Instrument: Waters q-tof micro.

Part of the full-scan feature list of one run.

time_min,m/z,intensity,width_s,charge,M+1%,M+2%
0.55,132.077,1.5e4,1,-,-,-
0.56,232.154,1.3e4,3,1,13,-
0.57,104.107,5.4e4,2,1,8,-
0.57,246.170,3.2e4,3,1,14,2
0.57,153.139,1.4e4,2,1,11,-
0.58,123.056,6.2e4,2,1,8,-
0.61,114.092,1.9e4,3,1,8,-
0.65,171.150,1.5e4,3,1,12,-
0.70,384.772,1.3e4,3,2,52,-
0.79,304.300,1.4e4,3,1,22,2
0.90,149.024,2.4e4,4,1,10,1
0.91,398.326,1.3e4,4,1,27,6
1.04,326.378,1.3e4,3,-,-,-
1.05,242.284,1.4e4,3,1,19,-
1.12,400.342,4.0e4,3,1,27,5
1.15,426.358,4.5e4,3,1,28,5
1.18,496.340,1.9e4,3,1,28,6
1.21,402.358,3.4e4,3,1,25,5
1.22,654.332,2.1e4,3,1,36,-
1.22,637.306,5.4e4,3,1,36,9
1.22,682.363,2.9e4,3,1,35,-
1.22,675.262,1.8e4,4,1,38,17
1.37,270.316,1.4e4,3,1,19,-
1.41,563.420,1.2e6,3,1,29,6
1.41,184.074,1.3e5,3,1,6,1
1.41,1147.814,3.4e4,3,1,65,23
1.41,1125.832,1.6e4,2,1,65,23
1.42,585.401,1.1e5,5,1,33,7
1.42,601.376,3.1e4,5,1,34,-
1.58,524.372,1.2e4,4,-,-,-
1.59,430.388,1.4e4,4,-,-,-
1.62,424.282,1.3e4,5,1,26,-
1.62,228.196,1.8e4,3,1,14,2
1.62,175.148,1.2e4,3,1,15,-
1.62,408.308,1.3e4,3,1,23,-
1.72,228.196,1.4e4,3,1,16,-
1.81,538.386,2.1e4,3,1,30,6
2.12,310.312,3.7e4,3,1,25,4
2.21,149.024,8.1e4,3,1,8,1
2.21,429.241,3.9e4,3,1,25,12
2.21,391.285,3.0e4,3,1,28,-
2.22,413.267,4.9e4,4,1,26,5
2.22,803.545,1.2e4,2,1,53,18
2.46,955.570,1.6e4,3,1,61,30
2.71,321.315,4.3e4,3,1,24,3
2.72,338.342,4.9e5,3,1,23,3
2.72,675.675,8.8e4,2,1,50,13
2.72,360.324,2.5e4,3,1,29,4
3.00,750.566,3.5e4,3,1,46,13
3.02,748.549,1.3e4,3,1,50,-
3.06,776.579,3.9e4,3,1,44,14
3.25,792.576,1.4e4,3,1,48,12
3.28,636.496,2.6e4,3,1,40,10
3.31,680.523,1.4e4,2,1,40,12
3.37,750.565,4.6e4,3,1,44,12
3.41,854.570,5.1e4,2,1,56,18
3.41,778.540,2.8e4,3,1,53,-
3.44,880.586,2.3e4,3,1,55,18
3.45,728.522,3.2e4,4,1,45,15
3.45,804.554,8.6e4,5,1,55,-
3.45,826.537,1.4e4,4,1,52,17
3.54,697.527,5.0e4,3,1,39,10
3.54,675.545,3.1e5,3,1,40,10
3.54,713.501,1.4e4,3,1,46,16
3.55,678.509,2.5e5,3,1,39,10
3.56,700.491,2.8e4,3,1,40,-
3.56,830.572,1.1e5,5,1,53,16
3.56,852.556,1.5e4,5,1,54,-
3.60,726.507,3.0e4,3,1,44,-
3.60,762.509,1.5e4,3,1,43,15
3.60,754.540,9.6e4,3,1,46,13
3.60,704.524,5.1e5,3,1,40,10
3.60,599.505,7.0e4,3,1,44,11
3.60,723.543,5.5e4,3,1,44,11
3.60,859.536,2.8e4,3,1,53,14
3.60,184.074,1.8e4,3,1,8,-
3.61,701.561,8.0e5,3,1,40,10
3.62,856.587,7.4e4,3,1,58,17
3.62,651.534,1.2e4,7,1,51,12
3.63,625.521,2.9e5,3,1,44,10
3.63,575.505,4.6e4,5,1,42,9
3.63,882.603,1.7e4,3,1,56,15
3.63,885.551,1.3e5,4,1,51,17
3.63,902.578,7.0e4,4,1,54,18
3.63,835.535,1.4e4,6,1,46,15
3.63,907.533,1.4e4,5,1,58,16
3.65,385.561,1.4e4,3,-,-,-
3.65,730.539,7.2e5,3,1,41,11
3.66,385.348,3.0e6,3,1,30,4
3.66,385.664,4.7e4,3,1,16,-
3.66,367.337,1.4e4,3,1,33,7
3.66,385.712,1.3e4,1,-,-,-
3.66,385.820,1.3e4,1,1,11,-
3.66,769.687,7.0e4,3,1,60,18
3.67,407.329,1.4e4,3,1,30,6
3.71,726.506,2.1e4,3,1,43,-
3.72,788.526,1.4e4,5,1,52,25
3.72,792.554,1.9e4,3,1,50,22
3.73,752.521,4.6e4,5,1,45,-
3.74,768.495,1.3e4,4,-,-,-
3.74,601.520,2.3e4,4,1,43,10
3.75,828.552,2.6e4,8,1,53,-
3.75,806.571,3.7e5,4,1,50,14
3.76,832.587,6.5e4,4,1,53,17
3.76,818.570,2.2e4,4,1,48,15
3.77,756.555,5.9e5,4,1,44,12
3.77,778.537,4.4e4,10,1,45,-
3.77,794.512,1.3e4,8,1,50,27
3.78,677.560,4.5e4,3,1,43,10
3.79,738.510,1.4e4,3,1,58,-
3.80,780.554,2.6e5,3,1,47,-
3.80,802.537,2.5e4,3,1,50,-
3.86,882.601,2.9e4,3,1,56,19
3.88,689.559,3.4e5,3,1,42,10
3.88,692.523,1.2e5,3,1,42,11
3.88,711.542,3.0e4,3,1,47,13
3.88,856.586,1.7e4,6,1,56,-
3.88,887.565,1.5e4,4,1,57,-
3.88,782.570,4.2e5,5,-,-,-
3.88,627.535,3.5e4,4,1,47,11
3.88,820.524,1.2e4,5,-,-,-
3.89,783.573,2.0e5,5,-,-,-
3.90,613.521,1.4e4,3,1,42,12
3.91,804.552,3.4e4,6,1,48,-
3.92,768.554,5.9e4,3,1,50,12
3.92,718.539,2.4e5,3,1,42,11
3.93,664.528,1.2e5,3,1,40,9
3.93,740.523,2.6e4,2,1,44,-
3.94,820.583,2.1e4,11,1,58,-
3.95,794.569,7.9e4,5,1,49,14
3.95,738.508,2.5e4,3,1,48,-
3.95,766.537,2.1e4,2,1,46,-
3.95,1194.819,8.1e4,2,1,82,36
3.96,744.554,2.2e5,9,1,45,13
3.97,740.552,3.0e4,2,1,56,19
3.97,703.575,1.2e5,3,1,46,11
3.97,764.525,5.3e4,5,1,48,-
3.99,766.563,5.3e4,3,1,46,-
4.00,691.548,1.9e4,5,-,-,-
4.00,840.557,1.5e4,3,1,57,22
4.00,716.559,4.8e4,3,1,40,-
4.00,911.564,1.4e4,3,1,53,-
4.01,651.535,2.8e4,3,1,47,-
4.01,714.519,2.3e4,4,-,-,-
4.01,369.352,3.1e4,9,1,31,4
4.01,740.526,2.9e4,6,1,47,16
4.02,828.551,9.3e4,3,1,53,-
4.02,696.496,1.2e4,3,1,47,9
4.02,806.570,1.7e6,3,1,48,27
4.02,790.546,2.1e4,4,-,-,-
4.02,844.527,1.8e4,5,1,50,-
4.02,806.856,1.8e4,2,-,-,-
4.05,858.601,8.2e4,3,1,55,17
4.05,730.539,3.4e5,5,1,42,-
4.05,884.617,3.2e4,3,1,58,19
4.05,764.550,3.2e4,2,1,46,-
4.06,832.586,8.8e5,5,1,49,15
4.06,653.550,2.1e4,5,1,47,14
4.06,870.544,1.3e4,5,1,55,-
4.06,854.568,4.6e4,6,1,52,17
4.06,752.525,2.5e4,7,1,47,-
4.06,601.520,2.3e4,3,1,45,-
4.07,722.514,1.5e4,4,1,51,18
4.07,770.571,1.4e5,4,1,48,15
4.07,627.535,7.8e4,3,1,45,12
4.08,887.566,3.0e4,4,1,56,-
4.08,904.593,1.7e4,3,1,53,24
4.08,736.586,1.2e4,3,1,42,-
4.09,779.543,1.3e4,3,-,-,-
4.11,793.579,1.3e4,3,-,-,-
4.11,691.571,3.1e4,3,1,41,10
4.11,742.572,1.5e4,6,-,-,-
4.13,734.512,1.7e4,2,-,-,-
4.14,837.549,2.4e4,5,1,45,14
4.14,794.578,1.2e4,2,-,-,-
4.15,766.571,1.6e5,2,1,46,14
4.15,577.519,4.6e4,4,1,42,-
4.15,836.546,2.6e4,4,-,-,-
4.15,793.588,2.5e4,3,-,-,-
4.15,788.557,1.4e4,2,1,46,-
4.15,718.540,3.0e4,3,-,-,-
4.15,754.537,1.3e4,4,1,41,-
4.16,863.567,2.0e4,6,1,50,14
4.17,790.539,1.8e5,3,1,49,-
4.17,764.523,1.6e5,2,1,47,-
4.17,728.522,2.5e4,3,1,41,-
4.17,913.580,1.3e4,3,1,57,-
4.17,603.535,5.2e4,6,1,47,10
4.17,653.550,2.9e4,3,1,46,11
4.17,909.548,1.5e4,3,1,53,18
4.18,627.535,4.7e5,3,1,43,11
4.18,887.565,1.9e5,3,1,52,16
4.18,904.592,1.0e5,3,1,53,16
4.19,706.539,2.3e6,3,1,39,10
4.19,706.811,4.1e4,2,-,-,-
4.19,706.965,2.3e4,2,-,-,-
4.20,703.576,3.7e6,3,1,45,11
4.20,703.845,1.0e5,2,-,-,-
4.20,184.074,6.6e4,4,-,-,-
4.20,704.001,4.8e4,2,1,7,-
